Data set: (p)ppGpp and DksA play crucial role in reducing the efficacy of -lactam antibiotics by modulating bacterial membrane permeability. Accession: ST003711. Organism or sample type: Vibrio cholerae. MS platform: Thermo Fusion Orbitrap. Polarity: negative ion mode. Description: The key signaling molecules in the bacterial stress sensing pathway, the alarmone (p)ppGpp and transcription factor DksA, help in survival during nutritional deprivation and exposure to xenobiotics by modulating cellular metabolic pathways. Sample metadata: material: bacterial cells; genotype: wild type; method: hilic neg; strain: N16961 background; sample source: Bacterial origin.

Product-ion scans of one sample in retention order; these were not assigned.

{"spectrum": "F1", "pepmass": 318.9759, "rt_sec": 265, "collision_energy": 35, "moz": [245.0427, 152.9953, 150.0415, 78.9584, 171.0056, 94.9245, 282.0844, 92.9275, 170.1440, 119.8889, 249.2576, 141.1762, 62.8880], "y": [1000, 591, 358, 323, 287, 251, 224, 146, 77, 76, 73, 72, 66]}

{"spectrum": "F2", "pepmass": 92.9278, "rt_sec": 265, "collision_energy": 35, "moz": [65.0140, 84.0944, 74.9666, 67.9581], "y": [1000, 455, 448, 379]}

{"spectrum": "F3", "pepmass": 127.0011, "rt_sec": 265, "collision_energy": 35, "moz": [59.0135, 75.9314, 56.0860, 66.0650], "y": [1000, 96, 86, 72]}

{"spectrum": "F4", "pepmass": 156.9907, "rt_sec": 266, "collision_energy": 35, "moz": [59.0135], "y": [1000]}

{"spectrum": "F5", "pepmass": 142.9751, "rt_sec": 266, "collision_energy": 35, "moz": [59.0135, 74.9809, 53.0434, 65.8813], "y": [1000, 15, 14, 13]}

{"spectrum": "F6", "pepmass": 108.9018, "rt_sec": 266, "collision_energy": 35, "moz": [56.5909, 78.9465, 92.8017, 80.5829, 80.7302, 51.1400, 94.5721, 92.9150, 64.2861, 103.0409], "y": [1000, 908, 905, 870, 857, 854, 825, 821, 815, 799]}

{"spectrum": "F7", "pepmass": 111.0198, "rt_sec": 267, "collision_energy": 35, "moz": [76.1394, 66.1378, 104.0497, 58.2934, 51.1354, 79.9028, 58.9904, 57.8752, 57.1011], "y": [1000, 944, 848, 847, 791, 774, 748, 709, 635]}

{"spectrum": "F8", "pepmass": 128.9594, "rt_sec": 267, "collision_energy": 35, "moz": [85.0291, 102.0015, 95.0416], "y": [1000, 795, 735]}

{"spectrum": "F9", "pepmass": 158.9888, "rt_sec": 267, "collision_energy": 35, "moz": [59.0135, 61.0178, 60.0167, 149.9883, 82.0315, 52.0302], "y": [1000, 37, 31, 24, 20, 18]}

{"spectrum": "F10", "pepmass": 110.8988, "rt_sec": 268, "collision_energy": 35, "moz": [79.5527, 70.9964, 75.3804, 103.7961, 52.3024, 81.2871], "y": [1000, 898, 852, 828, 822, 735]}

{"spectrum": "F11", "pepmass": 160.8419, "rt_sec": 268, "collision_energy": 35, "moz": [160.8416, 59.0133, 73.0290, 81.1154, 120.1082], "y": [1000, 460, 256, 211, 190]}

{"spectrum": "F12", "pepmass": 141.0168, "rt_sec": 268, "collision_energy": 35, "moz": [59.0135, 136.7699, 100.2396, 106.3443], "y": [1000, 12, 11, 11]}

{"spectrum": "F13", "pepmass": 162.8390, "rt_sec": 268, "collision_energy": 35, "moz": [162.8386, 61.9878, 66.0760, 86.9969, 57.9095, 56.0448], "y": [1000, 368, 171, 163, 156, 155]}

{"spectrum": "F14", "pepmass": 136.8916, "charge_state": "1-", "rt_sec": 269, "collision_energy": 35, "moz": [136.8912, 99.9253, 93.0340, 61.9879, 93.0454, 59.0135, 108.1433, 83.0147, 131.0280, 80.9870], "y": [1000, 364, 183, 165, 139, 121, 119, 118, 110, 108]}

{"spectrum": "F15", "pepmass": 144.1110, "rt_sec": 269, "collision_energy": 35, "moz": [144.1106, 60.0169, 60.9029], "y": [1000, 639, 379]}

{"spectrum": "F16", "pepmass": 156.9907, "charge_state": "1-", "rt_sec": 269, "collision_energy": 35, "moz": [59.0135], "y": [1000]}

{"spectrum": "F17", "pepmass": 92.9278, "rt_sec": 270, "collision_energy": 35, "moz": [65.0140, 59.0134, 62.1313], "y": [1000, 853, 389]}

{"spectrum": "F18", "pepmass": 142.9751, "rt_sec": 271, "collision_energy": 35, "moz": [59.0135, 78.9559], "y": [1000, 14]}

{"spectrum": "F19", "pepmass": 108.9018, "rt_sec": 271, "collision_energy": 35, "moz": [61.0388, 56.0370, 56.8369, 99.4251, 90.7843, 71.5553], "y": [1000, 965, 954, 924, 916, 915]}

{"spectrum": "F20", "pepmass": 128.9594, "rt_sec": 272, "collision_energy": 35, "moz": [118.1927, 71.5605, 91.8617, 57.9360], "y": [1000, 816, 786, 760]}

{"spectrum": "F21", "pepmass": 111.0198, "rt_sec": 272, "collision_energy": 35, "moz": [111.0195, 86.6838, 61.5475, 87.5320, 77.5286, 93.3858, 75.6184, 83.0351, 80.7111, 82.5038], "y": [1000, 654, 630, 562, 538, 537, 522, 519, 502, 501]}

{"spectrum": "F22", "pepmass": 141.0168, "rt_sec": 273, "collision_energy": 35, "moz": [59.0135, 92.9489, 55.0790], "y": [1000, 11, 10]}

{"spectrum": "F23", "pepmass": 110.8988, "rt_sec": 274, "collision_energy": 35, "moz": [110.8985, 107.0336, 82.5733, 94.4837, 64.2206, 85.5794], "y": [1000, 968, 899, 818, 800, 796]}

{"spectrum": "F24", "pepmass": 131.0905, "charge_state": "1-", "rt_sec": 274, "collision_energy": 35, "moz": [131.0903, 69.1394, 60.7112, 66.8862, 94.7327, 82.2726], "y": [1000, 200, 194, 182, 164, 158]}

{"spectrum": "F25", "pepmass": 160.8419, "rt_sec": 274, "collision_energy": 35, "moz": [160.8415, 59.0134, 55.9410, 71.0132, 69.9859, 108.1433, 92.8741], "y": [1000, 250, 179, 170, 163, 155, 146]}

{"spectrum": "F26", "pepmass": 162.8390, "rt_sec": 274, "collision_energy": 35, "moz": [162.8385, 61.9878, 57.8956, 79.9726, 74.0107], "y": [1000, 209, 169, 144, 141]}

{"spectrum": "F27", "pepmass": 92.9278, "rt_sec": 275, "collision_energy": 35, "moz": [65.0140, 59.0134, 64.0062, 59.9708], "y": [1000, 850, 659, 648]}

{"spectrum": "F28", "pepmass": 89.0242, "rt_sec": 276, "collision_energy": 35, "moz": [89.0240, 57.6540], "y": [1000, 466]}

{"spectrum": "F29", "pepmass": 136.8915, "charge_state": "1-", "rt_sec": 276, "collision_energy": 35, "moz": [136.8912, 99.9252, 93.0342, 59.0134], "y": [1000, 751, 561, 371]}

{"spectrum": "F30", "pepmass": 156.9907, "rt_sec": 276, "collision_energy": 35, "moz": [59.0135], "y": [1000]}

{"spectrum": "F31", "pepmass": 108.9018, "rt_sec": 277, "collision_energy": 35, "moz": [57.6215, 54.5505, 79.4788, 84.2520, 55.7541, 70.3756, 84.4166], "y": [1000, 912, 905, 845, 792, 755, 713]}

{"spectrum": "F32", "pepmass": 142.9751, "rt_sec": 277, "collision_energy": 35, "moz": [59.0135, 63.4621, 68.7818, 77.7574, 134.7755, 94.3438, 68.5751, 85.2567, 73.2429, 114.4144, 127.3881, 93.4367], "y": [1000, 18, 17, 17, 16, 16, 16, 16, 15, 15, 15, 14]}

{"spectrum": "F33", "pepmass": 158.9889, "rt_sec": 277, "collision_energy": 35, "moz": [59.0135, 61.0176, 116.9280, 65.9605, 141.9018, 59.9391, 93.9225], "y": [1000, 40, 38, 23, 21, 19, 19]}

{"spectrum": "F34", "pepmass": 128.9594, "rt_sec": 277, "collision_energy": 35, "moz": [123.5962, 50.1921, 56.9498, 95.0188, 54.5880, 68.1365, 52.8885], "y": [1000, 820, 722, 714, 712, 701, 671]}

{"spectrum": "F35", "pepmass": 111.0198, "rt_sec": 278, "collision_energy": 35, "moz": [111.0194, 51.1732, 65.0583, 65.8032, 77.7714, 108.5695, 51.1341, 55.6250, 74.8595], "y": [1000, 715, 636, 616, 595, 588, 575, 547, 527]}

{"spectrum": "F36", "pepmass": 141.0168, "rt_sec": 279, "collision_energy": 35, "moz": [59.0135, 71.9944, 55.8069, 131.7811, 87.4213, 113.6946, 106.0052], "y": [1000, 11, 11, 10, 10, 10, 10]}

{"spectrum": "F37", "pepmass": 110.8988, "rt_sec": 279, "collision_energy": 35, "moz": [66.0418, 54.0710, 100.9431, 77.0019], "y": [1000, 955, 906, 878]}

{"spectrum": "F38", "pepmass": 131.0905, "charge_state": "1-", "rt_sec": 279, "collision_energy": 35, "moz": [131.0902, 102.9328, 113.8633], "y": [1000, 178, 150]}

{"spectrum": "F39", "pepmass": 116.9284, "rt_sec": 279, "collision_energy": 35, "moz": [73.0291, 99.0083, 116.9281, 99.9253, 59.0134], "y": [1000, 70, 46, 46, 13]}

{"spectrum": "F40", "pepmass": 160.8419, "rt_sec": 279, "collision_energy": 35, "moz": [160.8416, 59.0134, 71.0134, 146.1262, 130.1270, 89.1061, 138.1842, 157.9491], "y": [1000, 271, 160, 147, 132, 129, 128, 126]}

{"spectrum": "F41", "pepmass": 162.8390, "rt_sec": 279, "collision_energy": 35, "moz": [162.8387, 61.9879, 144.1329, 122.1210, 96.0987, 76.0143, 54.9234, 61.9168, 85.0054], "y": [1000, 281, 158, 151, 134, 127, 125, 123, 115]}

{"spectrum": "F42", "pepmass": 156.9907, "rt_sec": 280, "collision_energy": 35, "moz": [59.0135], "y": [1000]}

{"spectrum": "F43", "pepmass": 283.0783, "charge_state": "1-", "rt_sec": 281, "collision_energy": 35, "moz": [61.9880, 150.0417, 151.0256, 151.0449, 133.0151, 134.0184, 108.0200, 151.0385, 110.8983, 134.0124, 126.0305, 109.0231, 135.9205, 53.9902], "y": [1000, 336, 193, 162, 119, 71, 65, 62, 22, 21, 19, 16, 16, 11]}

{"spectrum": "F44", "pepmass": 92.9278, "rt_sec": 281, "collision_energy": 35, "moz": [65.0140, 55.0275, 76.0922, 52.0497], "y": [1000, 645, 618, 574]}

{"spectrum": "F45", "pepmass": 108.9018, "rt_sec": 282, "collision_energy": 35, "moz": [65.4339, 73.6004, 52.2130], "y": [1000, 941, 733]}

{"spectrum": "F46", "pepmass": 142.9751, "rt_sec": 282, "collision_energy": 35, "moz": [59.0135, 106.0125, 113.1300], "y": [1000, 15, 14]}

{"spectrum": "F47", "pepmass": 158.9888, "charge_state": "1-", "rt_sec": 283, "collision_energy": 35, "moz": [59.0135, 61.0176, 60.0168, 69.0512, 96.9963, 155.0473, 66.0114], "y": [1000, 57, 28, 19, 19, 19, 17]}

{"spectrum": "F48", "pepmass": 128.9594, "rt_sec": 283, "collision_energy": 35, "moz": [95.7856, 88.7900, 123.7686, 71.3388, 118.5272, 98.6817, 118.6875, 78.0004, 97.5209, 102.4283, 100.6888, 113.3435, 115.5966], "y": [1000, 945, 941, 940, 916, 912, 899, 874, 869, 866, 852, 849, 802]}

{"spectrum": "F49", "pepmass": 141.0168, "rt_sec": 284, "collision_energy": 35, "moz": [59.0135, 126.8568, 53.8794], "y": [1000, 12, 10]}

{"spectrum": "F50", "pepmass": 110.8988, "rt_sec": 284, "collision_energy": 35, "moz": [88.0276, 64.0340, 102.5579, 73.2859], "y": [1000, 942, 892, 837]}

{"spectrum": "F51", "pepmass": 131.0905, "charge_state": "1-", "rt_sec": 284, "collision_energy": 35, "moz": [131.0903, 64.2538, 105.5916, 67.3961, 71.6170], "y": [1000, 116, 111, 108, 107]}

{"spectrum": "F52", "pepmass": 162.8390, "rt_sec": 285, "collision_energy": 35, "moz": [162.8388, 120.0467, 117.9994, 60.0188], "y": [1000, 221, 202, 166]}

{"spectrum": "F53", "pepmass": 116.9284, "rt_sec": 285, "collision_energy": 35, "moz": [73.0292, 99.0084, 99.9254], "y": [1000, 68, 14]}

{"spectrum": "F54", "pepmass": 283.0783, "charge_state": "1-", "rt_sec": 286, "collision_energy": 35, "moz": [61.9880, 150.0416, 151.0448, 133.0151, 134.0186, 151.0384, 151.0255, 108.0197, 126.0301, 109.0229, 134.0234, 127.0334, 82.0406, 134.0127], "y": [1000, 587, 286, 184, 114, 96, 77, 54, 37, 34, 27, 25, 24, 23]}

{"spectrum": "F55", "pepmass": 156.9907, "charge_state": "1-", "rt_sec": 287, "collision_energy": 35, "moz": [59.0135], "y": [1000]}

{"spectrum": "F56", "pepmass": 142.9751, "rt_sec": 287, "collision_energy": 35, "moz": [59.0135, 59.9360, 53.0221, 100.9253], "y": [1000, 16, 16, 15]}

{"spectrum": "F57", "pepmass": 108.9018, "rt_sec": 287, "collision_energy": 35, "moz": [52.9158, 53.0995, 87.9882, 77.4905, 57.1971, 71.4802, 55.3461, 55.9301], "y": [1000, 967, 950, 876, 874, 797, 796, 777]}

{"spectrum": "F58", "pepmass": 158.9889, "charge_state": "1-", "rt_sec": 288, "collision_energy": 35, "moz": [59.0135, 61.0176, 60.0168, 111.4209, 66.2351], "y": [1000, 57, 39, 20, 18]}

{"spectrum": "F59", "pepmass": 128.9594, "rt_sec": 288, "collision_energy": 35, "moz": [113.0085, 125.1736, 101.6931, 57.9482, 58.5208, 53.6781, 52.6025], "y": [1000, 954, 857, 763, 741, 740, 688]}

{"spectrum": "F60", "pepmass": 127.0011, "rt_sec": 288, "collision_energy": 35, "moz": [59.0135, 58.3293, 108.5103, 120.5460, 105.9409, 84.1968, 100.4168, 61.4594, 61.2930, 52.2173, 87.2303, 104.7707, 50.7495, 56.6639], "y": [1000, 98, 98, 96, 96, 94, 94, 89, 89, 87, 87, 84, 82, 79]}

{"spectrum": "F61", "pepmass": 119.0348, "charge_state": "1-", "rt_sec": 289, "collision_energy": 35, "moz": [59.0135], "y": [1000]}

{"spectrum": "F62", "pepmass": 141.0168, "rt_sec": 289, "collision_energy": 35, "moz": [59.0135, 83.9941], "y": [1000, 10]}

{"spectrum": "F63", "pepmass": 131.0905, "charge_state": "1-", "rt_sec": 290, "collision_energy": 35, "moz": [131.0903, 51.7993, 64.5253, 51.4470], "y": [1000, 269, 262, 253]}

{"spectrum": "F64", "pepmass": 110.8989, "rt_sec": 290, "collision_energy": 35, "moz": [101.4956, 79.8227, 108.5844, 90.1683, 59.9672, 64.3681, 89.9499, 60.4183], "y": [1000, 947, 879, 833, 817, 806, 800, 781]}

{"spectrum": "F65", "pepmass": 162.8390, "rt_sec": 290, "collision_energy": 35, "moz": [162.8388, 69.2444, 64.5531, 61.9879, 79.8230, 69.2085, 52.2456, 54.1628, 68.8986, 139.2085, 67.2979, 85.1655, 128.5795], "y": [1000, 217, 198, 192, 191, 186, 183, 179, 177, 177, 174, 168, 160]}

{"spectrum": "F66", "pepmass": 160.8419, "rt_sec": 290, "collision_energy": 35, "moz": [160.8415, 59.0133, 51.0746, 57.9361, 104.0579, 63.0881, 82.0260], "y": [1000, 294, 196, 190, 170, 166, 164]}

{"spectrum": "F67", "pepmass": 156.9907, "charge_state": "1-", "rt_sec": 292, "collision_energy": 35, "moz": [59.0135], "y": [1000]}

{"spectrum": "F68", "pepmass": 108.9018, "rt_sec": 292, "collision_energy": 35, "moz": [108.9014, 96.8893, 52.0425, 57.9905, 96.9491], "y": [1000, 860, 825, 745, 717]}

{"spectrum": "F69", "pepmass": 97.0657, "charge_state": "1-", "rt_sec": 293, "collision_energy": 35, "moz": [60.9926, 60.1566, 91.1028, 68.8357, 50.2075, 56.2113, 58.1908, 85.9273], "y": [1000, 393, 364, 351, 350, 335, 321, 302]}

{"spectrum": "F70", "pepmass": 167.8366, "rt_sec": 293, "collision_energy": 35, "moz": [140.9987, 65.7453, 68.2973, 54.7797, 75.7322, 82.8887, 147.7492, 130.9466], "y": [1000, 923, 896, 881, 838, 822, 798, 776]}

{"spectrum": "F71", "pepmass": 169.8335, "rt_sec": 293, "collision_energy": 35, "moz": [134.0466, 144.7585, 85.4569, 63.1186, 91.1326, 119.0790, 73.3187, 78.4474, 62.1686, 97.0270, 101.6715], "y": [1000, 345, 320, 319, 311, 310, 303, 295, 292, 287, 269]}

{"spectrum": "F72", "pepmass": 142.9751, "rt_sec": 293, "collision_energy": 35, "moz": [59.0135, 128.4280, 55.6726, 94.4063, 52.6420, 100.0714, 66.8620, 63.1175, 63.3152], "y": [1000, 14, 12, 12, 12, 12, 12, 11, 11]}

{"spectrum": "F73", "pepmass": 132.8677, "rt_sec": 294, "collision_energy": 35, "moz": [59.0134, 132.8673, 69.0906, 54.0372], "y": [1000, 532, 270, 210]}

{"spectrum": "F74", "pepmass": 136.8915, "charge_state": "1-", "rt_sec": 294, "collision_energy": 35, "moz": [136.8914, 99.9252, 93.0342, 75.3057, 75.2080, 84.7092, 63.2990], "y": [1000, 548, 219, 146, 145, 141, 119]}

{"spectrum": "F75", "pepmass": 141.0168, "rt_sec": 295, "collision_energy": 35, "moz": [59.0135, 97.0652], "y": [1000, 28]}

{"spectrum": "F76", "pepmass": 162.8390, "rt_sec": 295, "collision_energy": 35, "moz": [162.8387, 61.9879, 142.1181, 124.8391, 66.9972], "y": [1000, 187, 106, 100, 99]}

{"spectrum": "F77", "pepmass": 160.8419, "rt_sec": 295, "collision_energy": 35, "moz": [160.8417, 59.0134, 87.0083, 116.9275], "y": [1000, 144, 71, 60]}

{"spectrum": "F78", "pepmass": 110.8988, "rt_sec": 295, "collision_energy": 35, "moz": [71.5854, 64.8631, 51.1427, 101.4870, 57.8575], "y": [1000, 956, 901, 897, 869]}

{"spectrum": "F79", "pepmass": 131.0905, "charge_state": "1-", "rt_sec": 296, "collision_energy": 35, "moz": [131.0901, 71.9178, 60.9641, 84.1044], "y": [1000, 296, 283, 259]}

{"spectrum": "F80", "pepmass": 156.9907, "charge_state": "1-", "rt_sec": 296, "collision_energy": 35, "moz": [59.0135], "y": [1000]}

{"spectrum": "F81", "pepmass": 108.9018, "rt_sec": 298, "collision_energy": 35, "moz": [73.3885, 83.1601, 60.5533, 87.5302, 57.1139, 53.2708, 79.5364, 63.2879, 55.1569], "y": [1000, 825, 822, 817, 813, 806, 766, 682, 671]}

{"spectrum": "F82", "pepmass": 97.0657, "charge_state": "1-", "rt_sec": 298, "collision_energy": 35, "moz": [60.9926, 71.9811, 54.0244], "y": [1000, 290, 270]}

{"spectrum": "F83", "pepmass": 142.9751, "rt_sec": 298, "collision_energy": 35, "moz": [59.0135, 69.0565, 136.0798, 112.0210], "y": [1000, 15, 12, 11]}

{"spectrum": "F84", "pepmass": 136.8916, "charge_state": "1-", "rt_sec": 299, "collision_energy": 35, "moz": [136.8910, 61.9878, 93.0340, 127.1502, 51.0763, 99.9250, 98.0679], "y": [1000, 306, 290, 200, 180, 176, 167]}

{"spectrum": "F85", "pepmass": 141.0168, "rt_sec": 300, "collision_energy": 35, "moz": [59.0135, 97.0653, 63.3586], "y": [1000, 23, 10]}

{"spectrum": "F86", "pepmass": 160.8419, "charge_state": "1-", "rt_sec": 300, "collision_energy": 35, "moz": [160.8418, 59.0134, 103.2203, 149.8340, 55.3245, 60.2850], "y": [1000, 178, 100, 96, 92, 91]}

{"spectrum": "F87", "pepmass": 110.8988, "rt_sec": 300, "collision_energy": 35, "moz": [80.9121, 102.2980, 68.0700, 82.4616, 74.3859, 87.6582, 72.7006], "y": [1000, 950, 902, 894, 877, 848, 798]}

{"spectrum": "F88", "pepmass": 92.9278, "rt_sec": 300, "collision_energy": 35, "moz": [65.9982, 65.0141, 59.0133, 61.9487, 80.8971], "y": [1000, 956, 625, 568, 560]}

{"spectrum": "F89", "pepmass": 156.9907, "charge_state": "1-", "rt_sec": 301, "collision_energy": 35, "moz": [59.0135], "y": [1000]}

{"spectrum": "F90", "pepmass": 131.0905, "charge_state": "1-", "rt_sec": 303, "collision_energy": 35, "moz": [131.0901, 66.0702, 74.9241], "y": [1000, 458, 401]}

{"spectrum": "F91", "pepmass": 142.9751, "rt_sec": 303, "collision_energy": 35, "moz": [59.0135, 50.2924, 138.9168, 73.8720, 68.5360], "y": [1000, 12, 12, 12, 11]}
